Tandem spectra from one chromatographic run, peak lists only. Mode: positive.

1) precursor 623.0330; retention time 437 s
low abundance, 0-15%	125.9880 / 287.9415 / 289.9461 / 290.9238 / 311.9492 / 329.9549 / 331.9546 / 350.2924 / 351.9626 / 353.9617 / 373.9579 / 391.9773 / 394.9708 / 395.9689 / 415.9367 / 457.9960 / 478.9857 / 541.0056 / 559.0262
less abundant, 15-50%	393.9712 / 413.9789 / 415.9742 / 455.9855 / 475.9926 / 477.9914 / 558.0183
abundant, 50-100%	540.0068 / 623.0280

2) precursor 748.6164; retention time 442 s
low abundance, 0-15%	184.0713
less abundant, 15-50%	351.3040
abundant, 50-100%	350.3012

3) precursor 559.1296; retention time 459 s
low abundance, 0-15%	119.0725 / 184.0731 / 223.0620 / 224.0529 / 225.0459 / 225.0696 / 226.0397 / 226.0687 / 227.0464 / 227.1426 / 228.0397 / 239.0921 / 271.0013 / 279.2909 / 287.0049 / 287.9878 / 299.0651 / 300.0687 / 301.0367 / 302.0582 / 303.0105 / 305.0087 / 355.0693 / 357.0556 / 358.0723 / 556.4399 / 557.4226
abundant, 50-100%	559.1311

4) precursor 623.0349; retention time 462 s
low abundance, 0-15%	107.0856 / 125.9897 / 199.0183 / 204.9765 / 217.0253 / 269.9363 / 287.9112 / 287.9499 / 329.9628 / 331.9588 / 333.9507 / 353.9560 / 371.9626 / 391.9746 / 414.9616 / 449.3742 / 458.0001 / 478.9781 / 541.0028
less abundant, 15-50%	393.9679 / 413.9764 / 415.9681 / 455.9830 / 475.9910 / 477.9877 / 558.0079
abundant, 50-100%	540.0042 / 623.0286

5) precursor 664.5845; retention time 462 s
low abundance, 0-15%	185.0654 / 306.2774 / 381.2215
less abundant, 15-50%	184.0713 / 382.3014
abundant, 50-100%	381.2943

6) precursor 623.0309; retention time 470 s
low abundance, 0-15%	125.9913 / 245.9439 / 248.9839 / 267.9353 / 274.9254 / 288.9408 / 289.9447 / 290.9249 / 309.9427 / 329.9445 / 351.9565 / 371.9711 / 373.9682 / 393.9418 / 411.9945 / 457.9832 / 559.0199
less abundant, 15-50%	331.9531 / 393.9740 / 413.9691 / 415.9722 / 455.9867 / 475.9926 / 541.0010 / 558.0120
abundant, 50-100%	477.9888 / 540.0053 / 623.0334

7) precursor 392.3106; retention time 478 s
low abundance, 0-15%	115.0558 / 124.9998 / 126.0262 / 264.2422 / 264.2727 / 265.2783 / 266.2634
less abundant, 15-50%	149.0208 / 184.0692
abundant, 50-100%	392.3116

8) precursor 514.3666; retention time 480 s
low abundance, 0-15%	118.0630 / 119.0700 / 120.0755 / 123.1160 / 145.0638 / 147.0789 / 159.0797 / 172.0831 / 173.0960 / 197.0955 / 211.1111 / 223.1062 / 225.1271 / 238.1181 / 239.1420 / 251.1425 / 256.2618 / 265.1552 / 283.2601 / 408.2894 / 496.3453 / 497.3562 / 499.3325 / 512.5035
less abundant, 15-50%	185.0932 / 264.1364 / 514.3671
abundant, 50-100%	171.0803

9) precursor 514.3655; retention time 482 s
low abundance, 0-15%	118.0664 / 119.0764 / 135.1201 / 147.0694 / 159.0774 / 172.0790 / 185.0887 / 209.1060 / 213.1310 / 223.1047 / 225.1232 / 257.2746 / 265.1537 / 274.2772 / 283.2263 / 284.2541 / 377.2842 / 408.2960 / 497.3259 / 512.5052
less abundant, 15-50%	173.0915 / 211.1127 / 238.1238 / 256.2668 / 264.1373 / 283.2621 / 514.3705
abundant, 50-100%	171.0788

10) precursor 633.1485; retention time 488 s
low abundance, 0-15%	97.0887 / 158.9637 / 164.0721 / 167.0504 / 223.0661 / 224.0580 / 225.0315 / 225.0500 / 226.0399 / 226.8776 / 226.9481 / 234.1926 / 250.2447 / 285.0027 / 286.0074 / 300.0653 / 302.0620 / 356.0431 / 356.0722 / 357.0584 / 358.0683 / 362.0286 / 364.3174 / 374.0791 / 629.3143 / 630.3937 / 630.4855
abundant, 50-100%	633.1479

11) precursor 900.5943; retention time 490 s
low abundance, 0-15%	105.1077 / 135.0062 / 146.9860 / 184.0764 / 194.1354 / 226.9483 / 297.1589 / 336.9245 / 352.9049 / 558.2411 / 647.3038 / 652.6070 / 697.5316 / 722.8204 / 776.6172 / 777.6076 / 801.4623 / 835.6634 / 836.5911 / 897.6867
abundant, 50-100%	900.6026

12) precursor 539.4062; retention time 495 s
low abundance, 0-15%	121.1268 / 132.9947 / 226.9529 / 258.0176 / 264.2554 / 265.2752 / 274.2580 / 283.2670 / 284.2992 / 285.2974 / 312.2874 / 434.2329 / 521.3710 / 521.4011 / 537.2459 / 537.3901
less abundant, 15-50%	256.2664 / 311.2956
abundant, 50-100%	200.9532 / 539.4052

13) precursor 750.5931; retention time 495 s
low abundance, 0-15%	184.0686 / 226.9522 / 301.1385 / 415.2734
less abundant, 15-50%	414.2659
abundant, 50-100%	413.2640

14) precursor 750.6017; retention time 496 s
low abundance, 0-15%	184.0704 / 301.1396 / 414.1935 / 415.2678
less abundant, 15-50%	414.2689
abundant, 50-100%	413.2673

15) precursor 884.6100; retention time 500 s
low abundance, 0-15%	103.0628 / 105.0728 / 135.0031 / 184.0753 / 200.9578 / 216.9281 / 226.9455 / 265.2781 / 267.2908 / 270.9698 / 285.2920 / 322.1004 / 335.2074 / 347.0931 / 365.1001 / 430.8403 / 464.8136 / 538.4958 / 539.5198 / 556.5287 / 557.5353 / 558.5025 / 559.1465 / 600.2542 / 819.5109
abundant, 50-100%	884.6043

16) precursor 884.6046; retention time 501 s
low abundance, 0-15%	98.0308 / 121.0951 / 158.9686 / 184.0727 / 198.9743 / 200.9491 / 226.9515 / 241.1617 / 264.2669 / 266.2716 / 266.2963 / 270.9505 / 283.0205 / 305.9751 / 336.9330 / 337.9483 / 378.9126 / 481.2183 / 538.5101 / 539.5225 / 557.4963 / 558.4924 / 605.5550 / 682.4824 / 684.4854 / 741.5140 / 815.5609
abundant, 50-100%	884.6075

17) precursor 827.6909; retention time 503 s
low abundance, 0-15%	98.9867 / 175.0419 / 184.0313 / 185.0763 / 200.9526 / 216.9177 / 226.9510 / 306.9812 / 352.9125 / 420.8698 / 425.2697 / 427.2834 / 427.3327 / 443.2292 / 443.3290 / 466.3657 / 642.5154 / 741.5474
less abundant, 15-50%	426.3421
abundant, 50-100%	184.0715 / 425.3392

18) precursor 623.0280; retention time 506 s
low abundance, 0-15%	184.0703 / 200.9518 / 269.9209 / 287.9528 / 289.9489 / 329.9584 / 331.9531 / 351.9489 / 353.9458 / 373.9579 / 391.9649 / 395.9651 / 413.9590 / 415.9464 / 415.9790 / 427.3171 / 457.9956 / 493.9929 / 539.8774 / 541.0059 / 559.0192
less abundant, 15-50%	393.9661 / 455.9815 / 475.9915 / 477.9918 / 558.0161
abundant, 50-100%	540.0077 / 623.0286

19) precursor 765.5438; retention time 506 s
low abundance, 0-15%	97.0968 / 137.1220 / 158.9733 / 171.0949 / 200.9446 / 216.9220 / 218.9098 / 226.9494 / 231.1678 / 360.3035 / 360.3289 / 362.9189 / 388.7831 / 403.3198 / 423.2155 / 425.3314 / 426.3411 / 427.3119 / 428.3183 / 435.3253 / 436.8750 / 514.4536 / 560.2559 / 707.4721 / 762.6611 / 763.5864
abundant, 50-100%	184.0719 / 765.5485

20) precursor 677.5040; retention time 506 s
low abundance, 0-15%	124.9887 / 135.0063 / 158.9593 / 185.0797 / 226.9333 / 336.9372
less abundant, 15-50%	200.9494
abundant, 50-100%	184.0732 / 677.4944

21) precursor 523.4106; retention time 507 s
low abundance, 0-15%	135.0064 / 148.0067 / 184.0757 / 184.8871 / 298.3274 / 327.2153 / 425.3388 / 505.4088 / 520.4063
abundant, 50-100%	523.4103

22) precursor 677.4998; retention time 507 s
low abundance, 0-15%	105.0686 / 158.9604 / 171.0691 / 185.0749 / 199.0994 / 226.9482 / 264.2743 / 281.2378 / 308.1696 / 309.2862 / 336.9222 / 404.9090 / 675.4510 / 675.5450
less abundant, 15-50%	200.9490
abundant, 50-100%	184.0722 / 677.4946

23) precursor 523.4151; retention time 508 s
low abundance, 0-15%	147.9704 / 147.9957 / 184.0762 / 184.8892 / 222.9287 / 250.1434 / 319.2286 / 504.4892 / 506.3969 / 520.4037 / 521.3740
less abundant, 15-50%	505.3965 / 521.4158
abundant, 50-100%	523.4105

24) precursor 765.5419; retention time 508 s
low abundance, 0-15%	105.0653 / 144.0201 / 149.1028 / 158.9639 / 184.8860 / 200.9539 / 204.0844 / 252.8783 / 279.0999 / 315.1845 / 328.0473 / 341.3105 / 350.2462 / 354.8744 / 357.2749 / 358.2613 / 358.8624 / 459.2414 / 493.2538 / 762.5415 / 763.5845
less abundant, 15-50%	185.0787 / 226.9577
abundant, 50-100%	184.0729

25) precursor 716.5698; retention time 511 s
low abundance, 0-15%	236.2333 / 252.2695 / 265.2719 / 272.2576 / 282.2791 / 506.5003 / 518.4943 / 519.4887
abundant, 50-100%	184.0726 / 264.2684

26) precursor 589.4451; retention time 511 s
low abundance, 0-15%	171.0598 / 184.8793 / 190.8945 / 199.0991 / 215.0960 / 226.9500 / 252.8677 / 264.2692 / 333.2062 / 335.2054 / 337.1677 / 383.2858 / 463.2886 / 523.4014 / 587.5507
abundant, 50-100%	589.4438

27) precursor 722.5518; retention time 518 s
low abundance, 0-15%	185.0802
abundant, 50-100%	184.0732 / 722.5525

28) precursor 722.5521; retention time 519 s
low abundance, 0-15%	185.0735 / 540.4735
abundant, 50-100%	184.0720 / 722.5544

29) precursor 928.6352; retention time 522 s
low abundance, 0-15%	134.9945 / 135.0091 / 158.9656 / 184.0721 / 200.9588 / 216.9104 / 218.9313 / 310.9215 / 318.9068 / 320.8593 / 326.8928 / 352.8968 / 362.9264 / 378.8582 / 430.9087 / 455.3042 / 472.8969 / 520.8230 / 664.4440 / 722.5394 / 723.5597 / 793.5595 / 834.6398 / 925.5536 / 926.5131
less abundant, 15-50%	226.9488
abundant, 50-100%	928.6369

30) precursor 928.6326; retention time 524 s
low abundance, 0-15%	158.9660 / 200.9518 / 216.8854 / 216.9261 / 250.8830 / 293.9314 / 294.9294 / 352.8970 / 362.8955 / 380.9167 / 396.8831 / 446.8993 / 448.8844 / 462.8782 / 488.8193 / 524.8317 / 545.2722 / 572.5015 / 652.6196 / 722.5170 / 725.5931 / 794.4667
less abundant, 15-50%	226.9509
abundant, 50-100%	928.6313

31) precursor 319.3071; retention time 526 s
low abundance, 0-15%	110.0822 / 143.0902 / 184.8809 / 185.8892 / 304.2785
less abundant, 15-50%	109.0754
abundant, 50-100%	319.3059

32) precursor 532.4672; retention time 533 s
low abundance, 0-15%	135.0015 / 158.9650 / 200.9480 / 226.9337 / 270.9896 / 411.2001 / 412.3185 / 488.4487
abundant, 50-100%	532.4686

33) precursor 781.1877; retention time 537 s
low abundance, 0-15%	146.9818 / 167.0570 / 184.0744 / 200.9568 / 223.0639 / 224.0668 / 225.0543 / 226.9488 / 299.0547 / 300.0684 / 301.0586 / 303.0140 / 355.0732 / 356.0651 / 357.0639 / 358.0486 / 359.0289 / 360.0192 / 361.0235 / 373.0959 / 411.3224 / 412.3168 / 431.0822 / 447.3188 / 540.2300 / 543.4855 / 725.5473
abundant, 50-100%	781.1870

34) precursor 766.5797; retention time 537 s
low abundance, 0-15%	158.9666 / 177.0430 / 184.0714 / 200.9324 / 200.9550 / 216.9201 / 227.1258 / 264.2492 / 321.1188 / 336.9494 / 361.0082 / 394.1809 / 411.3179 / 459.2250 / 532.4658 / 533.3552 / 626.4390 / 701.4749 / 764.4982
less abundant, 15-50%	226.9522
abundant, 50-100%	766.5782

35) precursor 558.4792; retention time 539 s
low abundance, 0-15%	200.9578 / 216.9192 / 226.9519 / 227.2025 / 262.2238
less abundant, 15-50%	158.9629
abundant, 50-100%	558.4800

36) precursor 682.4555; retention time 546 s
low abundance, 0-15%	216.9253 / 226.9428 / 546.3275 / 547.4031 / 548.4957
less abundant, 15-50%	547.4850
abundant, 50-100%	546.4863

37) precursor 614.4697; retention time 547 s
low abundance, 0-15%	461.2631 / 546.3098 / 546.3745 / 548.4920 / 611.4945
less abundant, 15-50%	547.4823
abundant, 50-100%	546.4822

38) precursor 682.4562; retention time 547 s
low abundance, 0-15%	135.0049 / 156.9879 / 158.9494 / 175.0377 / 184.0722 / 208.9004 / 216.9271 / 223.0664 / 226.9567 / 270.9732 / 277.9761 / 355.0581 / 359.0184 / 546.3066 / 546.3411 / 546.3823 / 547.4277 / 548.4758 / 664.6102
less abundant, 15-50%	547.4806
abundant, 50-100%	546.4872

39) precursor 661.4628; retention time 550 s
low abundance, 0-15%	133.0697 / 151.0789 / 179.0546 / 179.0760 / 189.0525 / 200.9480 / 207.0686 / 225.0064 / 226.0728 / 243.0895 / 252.8693 / 377.1889 / 419.1877 / 438.2006 / 489.2743 / 490.3050 / 523.4812 / 546.4890 / 550.3430 / 602.4416 / 658.5026 / 659.3983 / 659.5096
less abundant, 15-50%	489.3193 / 549.3430 / 601.4372
abundant, 50-100%	225.0745 / 661.4639

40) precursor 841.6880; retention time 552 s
low abundance, 0-15%	116.0185 / 226.9108 / 293.2066 / 313.2667 / 319.1696 / 321.2327 / 339.2885 / 362.9307 / 549.4661 / 550.4965 / 558.3137 / 572.4728 / 585.4534 / 587.4652 / 588.4609 / 640.5085 / 641.4711 / 776.5487 / 793.5168 / 838.6109 / 838.6644 / 839.4120 / 839.5215 / 839.6119
less abundant, 15-50%	184.0692 / 226.9507 / 839.6682
abundant, 50-100%	841.6808

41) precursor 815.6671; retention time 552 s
low abundance, 0-15%	198.9705 / 226.9451 / 239.1950 / 264.2559 / 291.1888 / 293.2054 / 319.2094 / 434.0345 / 500.2796 / 516.4090 / 523.4625 / 557.4395 / 559.4230 / 560.4225 / 585.4348 / 587.4417 / 588.4655 / 751.5967 / 813.4554 / 813.5106
less abundant, 15-50%	813.6536
abundant, 50-100%	184.0712 / 815.6679

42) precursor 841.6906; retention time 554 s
low abundance, 0-15%	133.1020 / 189.1319 / 291.1884 / 292.1696 / 293.2001 / 318.1612 / 319.2227 / 321.2295 / 340.0355 / 362.9272 / 363.9176 / 430.9261 / 521.4537 / 549.4910 / 550.5070 / 585.4454 / 586.4565 / 587.4681 / 588.4681 / 612.4487 / 615.4915 / 837.6537 / 838.2204 / 838.6235
less abundant, 15-50%	184.0765 / 226.9506 / 839.6652
abundant, 50-100%	841.6938

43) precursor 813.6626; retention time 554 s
low abundance, 0-15%	146.9826 / 158.9513 / 200.9575 / 211.2052 / 216.9106 / 301.2087 / 313.2726 / 319.2358 / 320.2168 / 323.0618 / 368.3608 / 523.4932 / 557.3846 / 557.4095 / 560.4059 / 564.4492 / 585.4151 / 586.4652 / 587.4734 / 588.4567 / 605.5386 / 615.5045 / 811.4728 / 811.6368
less abundant, 15-50%	184.0741 / 291.1899 / 293.2026
abundant, 50-100%	813.6557

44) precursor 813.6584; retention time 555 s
low abundance, 0-15%	158.9622 / 177.0844 / 185.0708 / 200.9550 / 216.9265 / 226.9538 / 270.9727 / 293.2023 / 319.2273 / 321.2383 / 336.9205 / 352.7734 / 404.9045 / 430.9149 / 447.2245 / 557.4122 / 558.3969 / 559.4287 / 561.9141 / 613.4736 / 694.4108 / 751.5963 / 811.5856 / 811.6620
less abundant, 15-50%	184.0729 / 291.1920 / 585.4392
abundant, 50-100%	813.6550

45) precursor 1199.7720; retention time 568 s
low abundance, 0-15%	226.9488 / 362.9283 / 420.8393 / 430.9280 / 725.5606 / 730.2692 / 760.7678 / 780.6454 / 794.5481 / 795.6472 / 798.4910 / 993.5670 / 1197.6888 / 1197.7532
abundant, 50-100%	1199.7736

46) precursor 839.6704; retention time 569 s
low abundance, 0-15%	158.9641 / 226.9160 / 292.1845 / 294.9341 / 319.2350 / 362.9264 / 430.9116 / 549.4863 / 563.2256 / 564.2234 / 583.4360 / 586.4492 / 613.4327 / 837.5598 / 837.6587
less abundant, 15-50%	226.9503 / 291.1938
abundant, 50-100%	839.6714

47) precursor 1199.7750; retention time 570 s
low abundance, 0-15%	158.9568 / 226.9499 / 362.9226 / 380.9457 / 430.9126 / 431.9422 / 498.8923 / 556.8619 / 560.5014 / 561.5056 / 566.8860 / 619.2444 / 725.5547 / 776.1105 / 789.4604 / 794.6467 / 823.4998 / 1197.4178 / 1197.5669 / 1197.7372
abundant, 50-100%	1199.7769

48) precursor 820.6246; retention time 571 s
low abundance, 0-15%	135.0003 / 149.0190 / 200.9501 / 218.9208 / 250.2540 / 252.8819 / 264.2620 / 294.9402 / 422.7908 / 541.2443 / 546.4987 / 560.4421 / 561.5222 / 562.5070 / 699.3362
less abundant, 15-50%	216.9158 / 226.9463 / 540.2449 / 560.5016
abundant, 50-100%	820.6301

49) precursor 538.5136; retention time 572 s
low abundance, 0-15%	158.9690 / 200.9030 / 236.2373 / 237.2442 / 250.2536 / 252.2663 / 253.2664 / 254.2312 / 256.2628 / 257.2465 / 264.1887 / 266.2879 / 283.2766 / 284.2970 / 311.2972
less abundant, 15-50%	200.9528 / 265.2724 / 282.2769
abundant, 50-100%	264.2667

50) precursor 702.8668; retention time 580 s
low abundance, 0-15%	158.9661 / 185.0659 / 362.9269
abundant, 50-100%	184.0737 / 226.9509

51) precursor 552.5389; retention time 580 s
low abundance, 0-15%	96.0887 / 137.0761 / 158.9623 / 162.0512 / 213.0142 / 238.2476 / 239.2641 / 251.2509 / 264.1484 / 264.1936 / 265.2255 / 265.2640 / 268.2615 / 278.2825 / 282.2489 / 282.2826 / 298.3415
less abundant, 15-50%	250.2509 / 252.2703
abundant, 50-100%	264.2683 / 550.6273

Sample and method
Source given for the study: animalia
Acquired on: maXis
Preparation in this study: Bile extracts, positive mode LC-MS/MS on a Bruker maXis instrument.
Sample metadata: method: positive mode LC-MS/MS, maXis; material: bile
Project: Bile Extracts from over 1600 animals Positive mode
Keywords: Bile Acids, Animals, Bile Salts
Accession: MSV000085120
